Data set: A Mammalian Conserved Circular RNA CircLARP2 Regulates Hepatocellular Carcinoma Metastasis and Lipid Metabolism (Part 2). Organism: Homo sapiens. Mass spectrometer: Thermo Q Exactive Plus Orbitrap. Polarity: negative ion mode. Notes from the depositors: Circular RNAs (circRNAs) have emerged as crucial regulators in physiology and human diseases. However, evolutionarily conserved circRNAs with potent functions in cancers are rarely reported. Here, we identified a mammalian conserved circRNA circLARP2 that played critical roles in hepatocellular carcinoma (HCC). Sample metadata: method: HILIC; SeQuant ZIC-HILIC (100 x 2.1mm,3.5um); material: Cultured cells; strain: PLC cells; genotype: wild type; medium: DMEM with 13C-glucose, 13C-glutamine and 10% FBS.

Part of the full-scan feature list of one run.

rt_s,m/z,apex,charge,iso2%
282,591.324,1.6e5,-,-
282,405.065,2.1e5,-,-
282,413.078,1.9e5,-,-
282,345.132,1.9e5,-,-
282,605.085,1.7e5,-,-
283,401.123,7.5e5,-,-
283,365.073,6.7e5,1,-
283,419.081,5.3e5,-,-
283,323.106,4.5e5,1,40
283,537.098,3.5e5,-,-
283,470.348,1.7e5,1,-
283,281.248,5.5e5,1,26
283,538.336,1.5e5,-,-
283,469.110,5.7e5,1,-
284,387.156,9.8e5,1,-
284,694.127,1.9e5,-,-
285,118.927,3.9e5,-,-
285,518.250,2.5e5,-,-
285,462.303,2.4e5,-,-
285,463.306,2.1e5,-,-
285,460.296,2.1e5,-,-
285,465.312,2.1e5,1,-
285,461.300,2.0e5,-,-
285,464.309,1.8e5,-,-
285,692.123,9.1e5,-,-
285,615.341,3.4e5,1,-
285,521.260,1.5e5,-,-
285,612.331,4.2e5,1,-
285,365.140,1.7e5,-,-
286,243.196,3.6e5,-,-
286,374.893,1.6e5,-,-
286,411.127,2.4e5,1,-
286,312.161,2.5e5,-,-
287,321.243,2.7e5,1,-
287,282.883,2.5e5,-,-
287,158.978,2.2e5,-,-
287,693.125,4.8e5,-,-
288,269.212,2.1e5,-,-
288,363.215,2.1e5,-,-
288,433.218,2.0e5,-,-
289,365.231,4.5e5,1,-
289,118.927,3.4e5,-,-
289,526.284,2.6e5,-,-
289,553.365,8.7e5,1,-
289,592.266,3.3e5,1,-
290,549.352,5.7e5,-,-
290,609.312,5.6e5,1,-
290,552.362,5.1e5,-,-
290,555.372,4.4e5,1,-
290,547.345,2.9e5,-,-
290,546.342,2.4e5,-,-
290,677.301,2.3e5,1,-
290,595.276,2.1e5,1,-
290,531.296,1.7e5,-,-
290,551.359,7.4e5,-,-
290,550.355,5.1e5,-,-
290,478.293,1.9e5,-,-
290,745.288,1.5e5,-,-
290,548.349,4.2e5,-,-
290,656.319,3.1e5,1,-
290,606.303,2.9e5,1,28
290,481.304,2.5e5,1,-
290,271.228,1.5e5,-,-
290,674.292,1.5e5,-,-
290,659.328,3.2e5,-,-
290,436.060,1.7e5,-,-
291,337.143,6.1e5,1,40
291,656.251,2.2e5,1,-
291,384.088,1.8e5,-,-
291,401.091,1.6e5,-,-
292,134.894,5.4e5,-,-
292,615.341,2.9e5,1,-
292,612.331,2.7e5,1,-
292,118.927,4.2e5,-,-
293,321.243,2.6e5,1,-
293,635.328,5.3e5,1,-
293,632.318,3.6e5,1,-
293,462.303,3.6e5,-,-
293,465.313,3.1e5,1,-
293,458.290,1.8e5,-,-
293,703.316,1.6e5,1,-
293,586.238,1.5e5,1,-
294,518.250,3.4e5,1,-
294,460.296,3.2e5,-,-
294,679.091,2.9e5,-,-
294,461.300,2.0e5,-,-
294,521.260,2.0e5,1,-
294,529.325,1.7e5,-,-
294,463.306,3.0e5,-,-
294,464.309,2.8e5,-,-
294,556.325,1.6e5,-,-
294,700.306,1.6e5,-,-
294,571.276,9.5e5,1,11
294,639.263,4.4e5,1,-
294,303.233,3.6e5,1,-
294,603.214,2.5e5,1,-
294,707.251,2.2e5,-,-
294,654.210,2.0e5,-,-
294,772.228,2.0e5,1,-
294,558.237,1.9e5,1,-
